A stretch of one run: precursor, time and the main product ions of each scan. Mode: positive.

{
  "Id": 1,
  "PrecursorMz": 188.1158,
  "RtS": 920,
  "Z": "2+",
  "peak_list": {"56.050": 11, "58.066": 12, "60.082": 12, "78.063": 10, "82.066": 7, "84.045": 66, "84.081": 7, "85.029": 5, "100.076": 12, "100.592": 27, "102.055": 50, "114.589": 10, "117.103": 23, "130.050": 23, "133.597": 50, "142.602": 7, "147.594": 9, "148.060": 5, "156.108": 27, "156.600": 5, "165.113": 100, "169.097": 17, "179.111": 19, "183.149": 42, "188.116": 88, "211.144": 8, "228.171": 29, "246.181": 32}
}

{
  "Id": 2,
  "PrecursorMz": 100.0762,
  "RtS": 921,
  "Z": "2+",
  "peak_list": {"55.055": 2, "56.050": 10, "57.071": 1, "58.066": 1, "64.408": 1, "69.763": 1, "72.045": 4, "72.082": 1, "72.657": 1, "72.700": 1, "75.827": 1, "77.937": 1, "79.111": 1, "79.160": 1, "82.066": 3, "82.718": 1, "83.086": 1, "86.521": 1, "100.076": 100, "107.872": 1}
}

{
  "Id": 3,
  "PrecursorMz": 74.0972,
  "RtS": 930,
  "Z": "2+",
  "peak_list": {"56.050": 4, "57.034": 1, "61.560": 1, "64.403": 1, "64.477": 1, "64.481": 1, "66.914": 1, "67.003": 1, "67.057": 1, "67.080": 1, "67.085": 1, "69.723": 1, "69.767": 1, "69.808": 1, "69.812": 1, "74.097": 100, "75.740": 1, "75.782": 1, "75.831": 1, "77.936": 1, "79.114": 1, "79.161": 1, "79.210": 1, "79.231": 1, "79.241": 1, "86.354": 1, "90.595": 1, "94.920": 1}
}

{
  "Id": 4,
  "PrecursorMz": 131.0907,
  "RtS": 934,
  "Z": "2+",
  "peak_list": {"55.055": 2, "60.045": 3, "72.045": 10, "72.082": 61, "114.092": 100}
}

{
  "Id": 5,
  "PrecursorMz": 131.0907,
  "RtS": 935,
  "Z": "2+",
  "peak_list": {"55.055": 2, "60.045": 2, "72.045": 9, "72.082": 50, "114.092": 100}
}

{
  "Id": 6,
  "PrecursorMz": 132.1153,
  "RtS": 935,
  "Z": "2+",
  "peak_list": {"60.045": 2, "72.045": 6, "72.082": 25, "73.048": 5, "73.085": 36, "86.097": 6, "114.092": 6, "115.095": 100}
}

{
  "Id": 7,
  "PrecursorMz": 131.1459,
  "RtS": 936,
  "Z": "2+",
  "peak_list": {"55.055": 3, "60.045": 3, "72.045": 12, "72.082": 61, "114.092": 100}
}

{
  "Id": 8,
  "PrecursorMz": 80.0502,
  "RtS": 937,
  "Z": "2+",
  "peak_list": {"53.039": 2, "80.050": 100}
}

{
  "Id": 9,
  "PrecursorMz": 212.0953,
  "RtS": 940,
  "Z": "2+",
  "peak_list": {"58.066": 4, "59.050": 1, "72.082": 4, "88.076": 1, "90.092": 3, "123.011": 3, "168.069": 1, "212.095": 100}
}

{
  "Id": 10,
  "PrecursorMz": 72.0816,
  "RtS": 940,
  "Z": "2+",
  "peak_list": {"55.055": 4, "57.058": 1, "66.594": 1, "69.451": 1, "72.082": 100, "75.364": 1, "75.389": 1, "75.487": 1, "78.705": 1, "82.240": 1}
}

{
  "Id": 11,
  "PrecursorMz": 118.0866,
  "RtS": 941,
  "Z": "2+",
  "peak_list": {"51.640": 2, "55.055": 29, "56.050": 12, "58.932": 3, "59.050": 5, "64.413": 3, "67.216": 3, "72.082": 100, "72.638": 3, "75.901": 3, "75.992": 2, "77.938": 3, "79.354": 3, "79.419": 3, "79.427": 4, "83.054": 3, "86.360": 4, "86.815": 3, "90.927": 3, "96.224": 4, "100.077": 14, "101.060": 35, "101.080": 23, "107.872": 4, "118.087": 12}
}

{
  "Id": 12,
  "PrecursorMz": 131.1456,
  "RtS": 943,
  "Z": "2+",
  "peak_list": {"55.055": 2, "60.045": 2, "72.045": 11, "72.082": 49, "114.092": 100}
}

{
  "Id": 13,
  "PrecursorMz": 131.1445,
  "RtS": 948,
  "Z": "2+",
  "peak_list": {"55.055": 2, "60.045": 2, "72.045": 10, "72.082": 56, "114.092": 100}
}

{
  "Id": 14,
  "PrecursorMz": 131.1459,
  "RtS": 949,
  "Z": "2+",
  "peak_list": {"55.055": 3, "60.045": 4, "72.045": 12, "72.082": 70, "114.092": 100}
}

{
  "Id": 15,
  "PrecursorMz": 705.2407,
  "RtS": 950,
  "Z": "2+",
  "peak_list": {"69.894": 1, "69.908": 1, "69.991": 1, "72.888": 1, "72.936": 1, "76.072": 1, "76.076": 1, "77.938": 1, "79.285": 1, "79.363": 1, "79.419": 1, "107.874": 1, "121.777": 1, "154.454": 1, "300.370": 2, "534.178": 1, "559.177": 3, "632.207": 12, "645.211": 1, "705.238": 100}
}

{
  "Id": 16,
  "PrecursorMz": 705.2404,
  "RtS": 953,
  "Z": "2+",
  "peak_list": {"69.923": 1, "72.830": 1, "72.936": 1, "388.117": 1, "559.181": 1, "632.210": 13, "705.238": 100}
}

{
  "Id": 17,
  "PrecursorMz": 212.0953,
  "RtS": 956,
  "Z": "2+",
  "peak_list": {"58.066": 6, "59.050": 1, "70.066": 1, "72.082": 5, "88.076": 2, "90.092": 3, "123.011": 4, "168.069": 1, "212.095": 100}
}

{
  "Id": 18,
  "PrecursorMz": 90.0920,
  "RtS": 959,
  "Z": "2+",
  "peak_list": {"54.122": 2, "55.055": 52, "57.058": 2, "57.570": 2, "58.930": 2, "64.410": 2, "65.097": 2, "72.082": 100, "72.307": 3, "72.382": 2, "73.066": 13, "75.224": 2, "75.288": 2, "77.936": 3, "78.507": 3, "78.527": 3, "78.666": 2, "78.694": 3, "82.274": 2, "85.792": 3, "85.919": 3, "90.092": 23, "94.185": 2, "96.217": 3, "109.216": 2}
}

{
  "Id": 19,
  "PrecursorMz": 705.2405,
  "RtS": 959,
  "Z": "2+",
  "peak_list": {"66.742": 1, "66.768": 1, "72.353": 1, "72.468": 1, "75.535": 1, "77.937": 1, "78.782": 1, "78.862": 1, "78.913": 1, "82.408": 1, "107.874": 1, "131.801": 1, "138.055": 1, "153.711": 1, "153.725": 1, "427.016": 1, "559.179": 1, "622.618": 1, "632.209": 16, "705.238": 100, "1186.243": 1}
}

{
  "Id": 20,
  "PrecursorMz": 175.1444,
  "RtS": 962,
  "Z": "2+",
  "peak_list": {"56.050": 5, "67.055": 5, "84.082": 100, "85.065": 2, "130.087": 72, "130.123": 13, "158.118": 3, "175.144": 91}
}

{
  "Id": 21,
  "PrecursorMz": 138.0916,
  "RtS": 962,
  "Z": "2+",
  "peak_list": {"64.411": 5, "72.119": 5, "72.182": 5, "72.229": 4, "75.218": 4, "75.286": 5, "75.379": 4, "75.401": 4, "77.825": 4, "77.937": 4, "78.490": 4, "78.496": 4, "78.660": 5, "78.698": 4, "82.046": 5, "82.073": 4, "82.129": 5, "85.843": 4, "85.904": 5, "86.122": 4, "90.009": 4, "90.067": 4, "91.055": 5, "93.070": 7, "103.055": 7, "121.065": 100, "121.777": 4, "138.091": 16}
}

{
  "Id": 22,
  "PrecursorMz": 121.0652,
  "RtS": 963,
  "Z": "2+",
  "peak_list": {"51.024": 1, "53.039": 5, "72.766": 1, "72.770": 1, "72.850": 1, "72.872": 1, "72.876": 1, "75.897": 1, "75.949": 1, "77.040": 4, "79.182": 1, "79.230": 1, "79.249": 1, "79.290": 1, "79.325": 1, "79.349": 1, "82.787": 1, "82.792": 1, "82.894": 1, "86.595": 1, "86.704": 1, "91.055": 23, "93.071": 29, "95.050": 15, "96.219": 1, "103.055": 31, "105.045": 9, "121.065": 100}
}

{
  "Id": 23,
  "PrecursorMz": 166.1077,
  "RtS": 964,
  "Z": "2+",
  "peak_list": {"54.124": 2, "56.050": 16, "67.055": 28, "69.034": 3, "71.050": 13, "72.723": 2, "72.900": 2, "75.991": 2, "79.205": 2, "83.050": 3, "85.065": 12, "87.045": 6, "90.641": 2, "90.795": 2, "95.049": 12, "102.023": 8, "103.055": 6, "107.869": 2, "112.076": 7, "113.060": 22, "120.081": 33, "130.087": 6, "131.071": 9, "143.030": 2, "148.097": 36, "149.081": 2, "154.404": 2, "166.108": 100}
}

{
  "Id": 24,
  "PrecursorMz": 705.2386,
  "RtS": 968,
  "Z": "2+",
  "peak_list": {"66.938": 1, "66.978": 1, "69.719": 1, "72.672": 1, "72.687": 1, "72.718": 1, "79.040": 1, "79.097": 1, "79.116": 1, "79.124": 1, "79.129": 1, "79.305": 1, "79.328": 1, "79.393": 1, "82.653": 1, "82.679": 1, "86.362": 1, "94.906": 1, "154.273": 1, "154.291": 1, "247.817": 1, "388.113": 1, "534.184": 1, "538.868": 1, "559.180": 1, "604.868": 1, "632.207": 15, "705.238": 100}
}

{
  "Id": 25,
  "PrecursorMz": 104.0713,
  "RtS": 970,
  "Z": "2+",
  "peak_list": {"58.066": 14, "59.074": 3, "60.082": 100, "87.045": 5}
}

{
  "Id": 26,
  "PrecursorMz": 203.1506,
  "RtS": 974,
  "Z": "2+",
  "peak_list": {"64.412": 1, "70.066": 56, "71.061": 20, "72.082": 1, "72.796": 2, "72.818": 1, "75.921": 1, "75.925": 2, "79.135": 1, "79.191": 1, "79.202": 1, "79.261": 1, "79.266": 1, "82.826": 1, "82.882": 1, "86.639": 1, "88.088": 11, "95.050": 1, "95.082": 2, "96.223": 1, "107.875": 1, "115.087": 9, "116.071": 28, "126.102": 1, "133.097": 21, "158.129": 9, "172.108": 28, "203.150": 100}
}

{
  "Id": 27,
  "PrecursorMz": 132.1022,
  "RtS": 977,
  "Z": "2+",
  "peak_list": {"69.071": 6, "69.401": 4, "72.082": 28, "72.299": 4, "72.320": 4, "73.085": 43, "75.405": 4, "75.427": 5, "75.432": 5, "77.938": 4, "78.716": 4, "78.720": 4, "78.769": 4, "78.813": 4, "82.280": 4, "82.299": 3, "86.059": 4, "86.097": 90, "86.143": 4, "90.111": 4, "90.194": 4, "94.538": 4, "99.261": 4, "107.873": 5, "114.092": 14, "115.095": 100, "132.102": 13, "153.663": 6}
}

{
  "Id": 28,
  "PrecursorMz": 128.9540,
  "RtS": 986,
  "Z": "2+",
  "peak_list": {"52.942": 4, "58.934": 3, "62.983": 22, "64.412": 3, "72.704": 4, "72.760": 5, "75.879": 4, "75.883": 4, "75.912": 4, "79.162": 4, "79.171": 3, "79.214": 3, "79.218": 6, "79.249": 4, "79.259": 3, "79.277": 3, "82.773": 3, "82.778": 4, "82.811": 5, "84.082": 5, "86.358": 4, "86.579": 3, "86.584": 3, "86.613": 3, "90.659": 4, "96.224": 3, "107.875": 4, "128.954": 100}
}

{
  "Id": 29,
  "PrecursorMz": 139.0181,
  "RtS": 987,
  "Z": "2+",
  "peak_list": {"56.966": 6, "67.005": 1, "69.766": 1, "69.927": 1, "70.689": 1, "72.872": 1, "75.970": 1, "75.979": 1, "75.983": 1, "76.019": 1, "79.294": 1, "79.317": 1, "79.323": 1, "79.348": 1, "79.361": 1, "86.726": 1, "92.058": 6, "94.074": 6, "95.205": 1, "96.053": 2, "104.058": 11, "121.065": 2, "122.068": 100}
}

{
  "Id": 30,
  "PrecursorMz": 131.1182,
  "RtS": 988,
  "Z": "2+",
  "peak_list": {"55.055": 2, "60.045": 3, "72.045": 9, "72.082": 58, "114.092": 100, "131.118": 22}
}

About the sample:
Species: Homo sapiens
Mass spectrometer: Thermo Q Exactive HF hybrid Orbitrap
Material: feces
Clinical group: peanut allergic
Time: infancy
Run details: chromatography: HILIC; SeQuant ZIC-pHILIC (150 x 2.1 mm,5um); allergic infant: Allergic infant
Study: Stool global metabolite levels in peanut allergy (Part 2)
Repository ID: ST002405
